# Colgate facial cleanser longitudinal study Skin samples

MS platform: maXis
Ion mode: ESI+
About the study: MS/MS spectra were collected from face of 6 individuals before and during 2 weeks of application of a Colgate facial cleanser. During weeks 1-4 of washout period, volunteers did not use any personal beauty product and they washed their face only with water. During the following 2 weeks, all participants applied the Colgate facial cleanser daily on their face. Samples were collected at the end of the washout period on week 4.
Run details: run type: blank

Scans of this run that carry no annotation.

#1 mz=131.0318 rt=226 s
97.0240|6%; 102.0923|6%; 112.9965|5%; 131.0309|100%

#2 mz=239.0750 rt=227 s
103.0433|18%; 115.0063|14%; 131.0325|100%; 132.0327|16%; 139.0387|21%; 149.0164|25%; 163.0261|16%; 164.1624|27%; 177.0770|16%; 223.1254|14%

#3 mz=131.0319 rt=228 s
80.0254|7%; 96.9838|2%; 121.9673|10%; 122.0214|8%; 131.0325|100%

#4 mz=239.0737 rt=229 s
96.9944|24%; 99.0439|13%; 119.0855|26%; 131.0300|100%; 135.1182|21%; 137.1275|15%; 179.0022|14%; 209.1122|22%; 237.1839|19%; 239.0717|18%

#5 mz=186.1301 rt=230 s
107.0563|15%; 141.1270|14%; 151.0257|14%; 163.1151|55%; 164.1226|14%; 167.0739|13%; 169.0644|14%; 169.1638|14%; 170.2072|15%; 186.1309|100%

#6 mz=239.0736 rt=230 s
110.1011|8%; 131.0316|100%; 147.1145|6%; 223.1522|6%

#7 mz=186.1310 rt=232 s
87.0283|14%; 125.0952|33%; 127.0928|13%; 129.9896|10%; 145.1014|39%; 162.8226|12%; 163.1154|100%; 164.0035|15%; 181.1232|29%; 186.1290|53%

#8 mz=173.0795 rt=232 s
111.1195|15%; 121.1090|10%; 147.0045|13%; 150.9928|14%; 154.9653|6%; 155.1099|14%; 157.1020|6%; 173.0786|100%

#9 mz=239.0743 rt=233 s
85.0986|8%; 96.9968|7%; 123.1195|11%; 131.0340|100%; 141.0848|7%; 151.1134|10%; 163.0775|13%; 164.0211|10%; 165.1237|8%; 219.0634|10%

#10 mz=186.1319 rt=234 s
75.0298|9%; 101.0451|9%; 127.0966|14%; 140.0711|8%; 143.9919|8%; 163.1141|100%; 167.0189|10%; 167.1075|11%; 181.1297|21%; 186.1314|63%

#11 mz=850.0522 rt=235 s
97.0630|12%; 139.0821|12%; 319.9359|13%; 332.9857|13%; 583.9647|13%; 675.9802|22%; 807.9962|100%; 809.0189|29%; 810.0323|14%; 850.0397|30%

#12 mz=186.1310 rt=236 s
98.9735|17%; 109.0681|23%; 113.9658|24%; 118.9417|18%; 127.0932|22%; 134.9968|16%; 145.1064|16%; 155.1071|22%; 163.1165|76%; 186.1281|100%

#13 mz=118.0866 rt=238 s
76.0344|18%; 118.0868|100%

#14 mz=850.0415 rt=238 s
228.9101|10%; 247.9249|9%; 319.9503|8%; 409.1237|9%; 543.9613|10%; 676.0075|11%; 778.7496|11%; 808.0079|100%; 809.0008|10%; 850.0510|56%

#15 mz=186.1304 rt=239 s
75.0390|19%; 83.0869|20%; 109.1006|20%; 127.0940|41%; 133.0768|18%; 145.1069|37%; 163.1153|100%; 181.1227|34%; 182.1323|22%; 186.1307|91%

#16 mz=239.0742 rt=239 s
97.0003|14%; 131.0337|100%; 138.0972|9%; 163.0721|23%; 177.0780|11%; 198.9644|9%; 203.1064|5%; 203.1547|9%; 205.0917|14%; 213.0243|10%

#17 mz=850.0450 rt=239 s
167.0667|11%; 262.1562|7%; 299.9320|7%; 583.9726|9%; 655.9717|11%; 675.9828|10%; 685.7051|7%; 808.0088|100%; 809.0062|13%; 850.0488|32%

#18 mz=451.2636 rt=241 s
129.0573|20%; 193.1212|14%; 208.1067|15%; 225.1183|23%; 233.1198|14%; 335.1885|32%; 347.1132|15%; 391.2418|17%; 393.2184|20%; 451.2692|100%

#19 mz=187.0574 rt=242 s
112.9951|15%; 121.0718|16%; 129.0489|19%; 145.1038|19%; 163.1121|43%; 187.0599|100%

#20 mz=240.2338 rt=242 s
96.9926|16%; 105.0327|20%; 114.0934|9%; 129.0500|9%; 131.0332|85%; 163.0747|80%; 164.0785|17%; 205.1972|8%; 207.1365|8%; 240.2319|100%

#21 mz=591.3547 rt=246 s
191.0860|11%; 229.1339|5%; 233.1304|27%; 234.1332|8%; 263.0609|5%; 278.1909|100%; 279.1931|36%; 320.9229|4%; 477.0085|5%; 554.2661|4%

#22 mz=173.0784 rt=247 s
131.0301|23%; 133.0346|13%; 149.9669|12%; 157.0905|12%; 157.1275|15%; 173.0773|100%

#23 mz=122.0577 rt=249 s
113.1569|7%; 122.0593|100%

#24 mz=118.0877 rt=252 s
101.0436|5%; 118.0885|100%

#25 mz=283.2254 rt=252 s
165.0745|7%; 192.1098|7%; 196.0672|18%; 209.0229|21%; 243.2174|17%; 264.1989|12%; 265.2591|11%; 268.2339|24%; 281.2458|29%; 283.2233|100%

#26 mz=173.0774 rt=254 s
131.0361|13%; 155.1168|19%; 173.0797|100%

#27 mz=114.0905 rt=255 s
113.9660|15%; 114.0901|100%

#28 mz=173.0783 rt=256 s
125.1298|7%; 151.9843|14%; 155.1689|2%; 173.0796|100%

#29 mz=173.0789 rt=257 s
99.0087|10%; 131.0293|18%; 143.9780|9%; 173.0784|100%

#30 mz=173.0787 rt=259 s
109.1000|13%; 111.1186|8%; 113.9936|2%; 131.0040|9%; 131.0327|23%; 155.1093|10%; 173.0798|100%

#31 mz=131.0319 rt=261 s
130.0843|19%; 131.0324|100%; 131.0821|4%; 131.2140|4%

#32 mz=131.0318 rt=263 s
112.9894|11%; 131.0307|100%

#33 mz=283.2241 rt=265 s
99.0796|26%; 117.0977|27%; 135.1186|52%; 151.0462|27%; 249.1842|25%; 264.1762|28%; 265.1721|22%; 267.1522|23%; 281.1792|22%; 283.2251|100%

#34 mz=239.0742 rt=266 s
131.0317|100%; 164.1219|15%; 177.0793|13%; 199.0044|10%; 207.0394|7%

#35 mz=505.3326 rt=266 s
140.0411|13%; 171.1075|22%; 177.0874|18%; 198.9995|14%; 203.1474|23%; 227.1275|18%; 229.1350|13%; 385.2619|13%; 471.2536|21%; 505.3274|100%

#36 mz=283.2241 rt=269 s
93.0691|24%; 111.1205|35%; 197.1874|24%; 218.8734|22%; 223.0967|24%; 226.9678|27%; 243.2271|28%; 265.2476|24%; 281.2371|43%; 283.2280|100%

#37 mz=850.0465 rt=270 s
193.0791|6%; 209.0780|6%; 235.9701|7%; 248.9220|6%; 319.9291|9%; 340.9244|6%; 563.9812|6%; 675.9755|20%; 808.0019|100%; 809.0036|11%

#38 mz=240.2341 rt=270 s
127.1101|25%; 131.0301|81%; 139.0438|25%; 149.0248|18%; 179.0369|16%; 223.2107|28%; 225.0444|18%; 226.0520|25%; 235.0270|16%; 240.2327|100%

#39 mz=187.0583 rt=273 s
81.0317|14%; 127.0720|14%; 132.0052|7%; 140.1304|16%; 145.9296|6%; 153.0856|3%; 163.1212|11%; 169.0834|10%; 171.0649|10%; 187.0557|100%

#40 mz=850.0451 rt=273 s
245.9326|8%; 313.0920|7%; 359.9539|9%; 389.1179|8%; 543.9540|12%; 675.9816|18%; 680.4301|8%; 807.9942|100%; 809.0093|21%; 850.0468|37%

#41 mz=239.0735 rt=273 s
123.0434|11%; 123.0809|18%; 131.0332|100%; 149.0479|10%; 169.0044|17%; 182.0752|4%; 198.1125|11%; 224.1260|13%

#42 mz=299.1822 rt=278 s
99.1143|13%; 121.0998|10%; 238.2240|15%; 241.1394|7%; 279.2313|14%; 283.1574|16%; 296.0623|6%; 297.1518|12%; 297.2452|19%; 299.1838|100%

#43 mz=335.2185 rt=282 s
84.0787|14%; 151.0974|10%; 185.1295|14%; 197.1375|12%; 228.0523|11%; 272.2554|13%; 316.0594|15%; 317.3102|14%; 333.1873|10%; 335.2170|100%

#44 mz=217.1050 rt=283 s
105.0561|15%; 183.1338|11%; 199.0472|15%; 200.9818|14%; 201.1102|13%; 201.1484|20%; 217.1058|100%

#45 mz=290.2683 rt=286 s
122.0845|11%; 129.0579|11%; 178.0857|21%; 242.2467|15%; 243.2524|10%; 250.0681|12%; 258.1579|13%; 272.2489|13%; 273.2539|10%; 290.2726|100%

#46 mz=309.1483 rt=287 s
137.0621|14%; 137.1023|21%; 155.0862|13%; 162.0679|22%; 185.0975|17%; 191.0785|16%; 223.0802|17%; 244.8856|14%; 255.0968|13%; 309.1512|100%

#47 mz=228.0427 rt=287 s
75.0449|22%; 105.0337|13%; 107.0880|18%; 146.9708|13%; 183.1755|20%; 187.0314|18%; 200.1158|19%; 211.0932|18%; 211.1747|14%; 228.0445|100%

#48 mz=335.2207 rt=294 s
89.0581|100%; 99.0842|92%; 224.1512|46%; 235.0361|44%; 271.2523|46%; 274.1482|56%; 277.0766|19%; 292.1157|50%; 313.2173|65%; 317.1881|36%

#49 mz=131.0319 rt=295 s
99.0030|6%; 102.0920|7%; 103.0473|6%; 112.9671|9%; 131.0325|100%

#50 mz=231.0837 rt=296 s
95.0809|21%; 121.1006|21%; 140.0724|24%; 169.1515|21%; 189.9172|15%; 199.1345|27%; 215.1635|33%; 231.0868|100%

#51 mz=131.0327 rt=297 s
90.0519|12%; 99.0045|11%; 131.0334|100%

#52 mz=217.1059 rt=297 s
85.0993|30%; 109.1022|22%; 175.9505|11%; 199.0994|20%; 201.1098|39%; 217.1056|100%

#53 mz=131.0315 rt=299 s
130.0551|16%; 130.1601|17%; 131.0310|100%

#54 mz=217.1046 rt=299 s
155.0331|18%; 160.9853|11%; 173.0467|25%; 191.0560|19%; 217.1064|100%

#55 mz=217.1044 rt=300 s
98.9711|9%; 99.0820|13%; 137.0910|12%; 182.1694|14%; 199.1700|13%; 200.9763|9%; 217.1055|100%

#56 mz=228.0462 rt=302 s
105.8997|8%; 107.0850|31%; 114.9991|17%; 149.0597|27%; 149.0942|16%; 181.9621|9%; 192.1402|18%; 221.9011|27%; 228.0465|100%

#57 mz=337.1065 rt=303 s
133.0863|42%; 135.1187|32%; 149.0811|52%; 169.1167|34%; 175.1486|32%; 179.0607|54%; 220.1835|27%; 297.2356|23%; 335.1471|26%; 335.2179|100%

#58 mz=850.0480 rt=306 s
148.0636|8%; 291.9303|8%; 394.8037|9%; 543.9590|9%; 563.9606|19%; 675.9953|29%; 693.9874|8%; 808.0004|100%; 809.0136|23%; 850.0516|66%

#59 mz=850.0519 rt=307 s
139.0301|8%; 256.9698|7%; 305.0276|7%; 348.9819|6%; 564.9668|7%; 675.9775|9%; 775.0701|8%; 807.9949|100%; 808.9931|12%; 850.0477|45%

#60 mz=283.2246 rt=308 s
121.0982|13%; 123.0827|18%; 183.1693|16%; 191.0957|7%; 257.2536|5%; 281.2655|13%; 283.2256|100%

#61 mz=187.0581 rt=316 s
95.0516|20%; 128.1078|14%; 153.0953|12%; 170.0867|20%; 171.1007|10%; 187.0615|100%

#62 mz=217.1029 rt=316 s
141.0017|100%; 143.1037|93%; 144.9877|65%; 174.0541|95%; 189.0003|88%

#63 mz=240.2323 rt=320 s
80.9465|18%; 131.0297|100%; 132.0312|23%; 140.0439|20%; 156.9783|18%; 157.0497|14%; 203.1023|22%; 211.1306|13%; 223.1259|40%; 234.8539|7%

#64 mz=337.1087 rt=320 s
151.1007|53%; 167.1104|100%; 189.1366|55%; 201.0718|50%; 280.1266|76%; 281.1394|72%; 311.1979|64%; 320.2946|66%; 335.1815|66%; 335.2037|58%

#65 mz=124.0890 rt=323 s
95.0459|15%; 95.0863|14%; 124.0869|100%

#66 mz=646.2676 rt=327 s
149.0587|100%; 150.0618|5%; 315.1235|67%; 316.1216|8%; 332.1454|16%; 337.1071|19%

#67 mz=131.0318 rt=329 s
97.0250|13%; 97.9963|9%; 131.0322|100%

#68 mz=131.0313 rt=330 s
79.8527|3%; 131.0308|100%

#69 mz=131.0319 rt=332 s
95.0483|17%; 102.0935|25%; 107.0523|15%; 113.0557|17%; 121.9647|15%; 131.0293|100%

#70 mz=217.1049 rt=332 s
132.9927|9%; 176.9709|17%; 196.1357|4%; 217.1028|100%

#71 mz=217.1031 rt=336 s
137.8352|7%; 151.9823|23%; 217.1012|100%

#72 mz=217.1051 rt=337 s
75.0508|9%; 109.0991|9%; 141.9628|21%; 199.1010|17%; 217.1035|100%

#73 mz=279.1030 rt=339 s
99.0032|23%; 173.0408|100%; 174.0540|15%; 197.1084|20%; 199.1027|14%; 205.0799|17%; 210.0342|21%; 222.1288|27%; 259.2089|12%; 261.2394|20%

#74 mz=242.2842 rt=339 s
96.0849|13%; 129.0417|5%; 159.1135|17%; 195.9629|14%; 204.0314|14%; 211.0255|15%; 242.2866|100%

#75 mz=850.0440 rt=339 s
166.0268|12%; 166.0969|10%; 189.0978|9%; 205.1606|11%; 319.9191|12%; 675.9758|11%; 807.9913|100%; 808.9850|12%; 809.0123|15%; 850.0471|27%

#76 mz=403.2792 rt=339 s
123.0398|8%; 153.0918|9%; 160.1181|9%; 221.1048|8%; 322.2808|10%; 355.8755|7%; 357.2068|7%; 385.2654|8%; 401.1870|8%; 403.2807|100%

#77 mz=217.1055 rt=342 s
113.9644|27%; 133.1035|29%; 183.0974|25%; 199.0999|15%; 217.1051|100%

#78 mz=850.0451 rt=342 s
175.9802|10%; 227.9216|11%; 463.2528|10%; 631.6146|8%; 675.9698|15%; 683.4156|9%; 695.9900|10%; 807.9945|100%; 810.0259|11%; 850.0515|60%

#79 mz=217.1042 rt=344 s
173.0700|10%; 183.1453|20%; 192.9597|11%; 200.1998|12%; 217.1045|100%

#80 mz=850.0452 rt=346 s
256.9669|17%; 261.0099|13%; 310.9267|13%; 449.1761|14%; 451.9660|17%; 675.9907|25%; 807.9925|100%; 808.9918|27%; 847.4892|21%; 850.0473|36%

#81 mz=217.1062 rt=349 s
117.9933|15%; 183.1109|17%; 217.1028|100%

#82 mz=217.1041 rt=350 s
209.0228|17%; 215.0643|13%; 217.1020|100%

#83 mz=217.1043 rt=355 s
190.0452|13%; 199.0942|17%; 217.1070|100%

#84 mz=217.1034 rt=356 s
95.0844|72%; 193.0052|100%; 199.1727|78%

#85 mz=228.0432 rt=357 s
85.1034|18%; 146.9904|16%; 181.9538|20%; 191.1547|14%; 193.1535|14%; 228.0444|100%

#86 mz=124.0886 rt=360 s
122.9681|20%; 123.0912|16%; 123.9626|11%; 124.0404|24%; 124.0881|100%

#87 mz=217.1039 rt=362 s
107.0893|100%

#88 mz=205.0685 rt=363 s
81.0311|32%; 99.0056|100%; 100.0128|8%; 127.9703|7%; 133.9657|10%; 157.0496|20%; 169.0920|11%; 175.0223|50%; 178.1080|5%; 205.0654|84%

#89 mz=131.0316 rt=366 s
119.9423|3%; 131.0309|100%

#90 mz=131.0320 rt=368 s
97.0238|11%; 121.9669|11%; 131.0313|100%

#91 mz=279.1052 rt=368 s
81.0347|19%; 165.0900|14%; 170.0899|16%; 173.0422|100%; 217.1497|14%; 237.9984|13%; 253.1807|24%; 261.2453|15%; 262.2455|24%; 279.1043|44%

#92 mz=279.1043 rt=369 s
99.0049|36%; 123.1161|16%; 150.0253|18%; 161.1307|21%; 164.1147|19%; 173.0424|100%; 219.2041|14%; 250.2251|19%; 261.2489|33%; 277.2150|48%

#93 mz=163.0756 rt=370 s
89.0635|13%; 105.0363|30%; 122.0551|6%; 163.0767|100%

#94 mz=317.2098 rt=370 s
97.0228|13%; 126.1398|10%; 165.0230|9%; 228.9805|9%; 253.2052|9%; 275.1859|8%; 281.2536|18%; 295.1376|8%; 299.2517|9%; 317.2062|100%

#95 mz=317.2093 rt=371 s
76.0360|14%; 181.0842|12%; 183.0915|12%; 186.9359|12%; 189.1588|11%; 256.2529|13%; 263.1263|11%; 263.2471|16%; 281.2450|13%; 317.2064|100%

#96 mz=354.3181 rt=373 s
174.0338|20%; 227.1668|20%; 239.2338|24%; 279.2342|29%; 304.2870|27%; 321.2271|27%; 324.1688|22%; 329.1994|27%; 331.2984|100%; 333.3042|22%

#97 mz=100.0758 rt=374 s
82.0655|23%; 100.0759|100%

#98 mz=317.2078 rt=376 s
95.0847|23%; 149.0263|22%; 165.0820|23%; 186.0233|14%; 189.0820|17%; 207.1372|20%; 226.0576|19%; 259.1023|17%; 300.2017|16%; 317.2066|100%

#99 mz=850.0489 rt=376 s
221.1181|12%; 283.1066|14%; 349.1557|13%; 451.3217|13%; 511.2934|12%; 529.1888|12%; 563.9731|23%; 808.0024|100%; 808.9995|30%; 850.0378|42%

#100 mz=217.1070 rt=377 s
80.9461|17%; 159.9599|14%; 169.0297|16%; 201.1115|35%; 217.1042|100%

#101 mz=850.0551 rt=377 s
213.1298|13%; 299.9283|10%; 356.9310|11%; 523.9500|10%; 675.9678|10%; 790.9824|11%; 807.9960|100%; 809.0057|19%; 847.4982|11%; 850.0438|36%

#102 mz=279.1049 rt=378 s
99.0059|20%; 106.9489|15%; 107.0716|14%; 125.0596|15%; 149.0237|85%; 173.0441|100%; 205.0869|70%; 261.2439|36%; 277.2241|17%; 279.1046|39%

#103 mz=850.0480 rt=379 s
190.1053|14%; 203.0939|12%; 299.9250|11%; 321.2070|10%; 563.9581|13%; 808.0034|100%; 809.0103|31%; 847.5434|10%; 848.4482|13%; 850.0482|28%

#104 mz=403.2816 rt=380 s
95.0906|10%; 113.0263|12%; 187.0159|7%; 223.0683|17%; 223.1705|8%; 239.1905|8%; 327.1937|7%; 401.2079|10%; 401.2864|8%; 403.2766|100%

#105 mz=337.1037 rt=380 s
142.0959|20%; 207.0957|13%; 217.0242|13%; 239.0816|13%; 279.1517|13%; 319.2709|11%; 335.1443|9%; 335.2487|7%; 337.1000|100%

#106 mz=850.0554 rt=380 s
247.9264|16%; 265.1392|12%; 339.9417|11%; 380.1842|15%; 417.2073|11%; 675.9929|20%; 808.0037|100%; 809.0076|23%; 847.4800|32%; 850.0486|28%

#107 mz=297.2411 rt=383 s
95.0894|76%; 103.0752|100%; 125.0945|73%; 125.1302|60%; 176.1508|60%; 209.1560|73%; 220.1763|55%; 263.1892|56%; 278.2287|64%; 279.2359|94%

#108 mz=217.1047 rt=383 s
136.0849|12%; 163.1090|9%; 165.1270|14%; 217.1079|100%

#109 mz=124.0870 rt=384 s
96.0560|15%; 124.0873|100%

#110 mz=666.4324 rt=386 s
184.0729|100%; 185.0839|10%; 189.0908|4%; 209.1618|3%; 217.1649|5%; 223.1335|3%; 296.1726|4%; 350.2002|4%; 608.2831|4%; 666.4400|55%

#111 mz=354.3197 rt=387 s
113.0785|32%; 117.0729|39%; 147.1150|23%; 189.1319|36%; 224.0587|25%; 230.1339|25%; 313.2954|36%; 314.2891|33%; 331.3037|97%; 354.3179|100%

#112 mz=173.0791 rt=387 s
113.9894|13%; 115.0055|8%; 173.0771|100%

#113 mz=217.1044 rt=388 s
95.0529|21%; 123.0798|14%; 143.0307|23%; 153.9654|5%; 200.1012|15%; 217.1039|100%

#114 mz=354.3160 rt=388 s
95.0131|35%; 102.0411|52%; 111.1208|37%; 118.0766|34%; 167.1463|40%; 313.2928|35%; 314.2863|36%; 331.3058|100%; 332.2975|58%; 354.3163|55%

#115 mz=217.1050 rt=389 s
115.0511|17%; 139.0771|21%; 166.0103|13%; 173.9711|15%; 188.0199|12%; 217.1054|100%

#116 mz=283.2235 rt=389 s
121.0989|34%; 153.1311|14%; 181.1593|13%; 199.1614|16%; 226.2019|18%; 240.1275|15%; 265.1353|11%; 265.2123|14%; 265.2505|20%; 283.2254|100%

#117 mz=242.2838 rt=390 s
96.9864|7%; 195.9577|8%; 242.2815|100%

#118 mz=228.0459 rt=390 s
85.1019|75%; 97.1099|100%; 135.0756|15%; 182.8858|24%; 185.1586|93%; 191.1723|77%
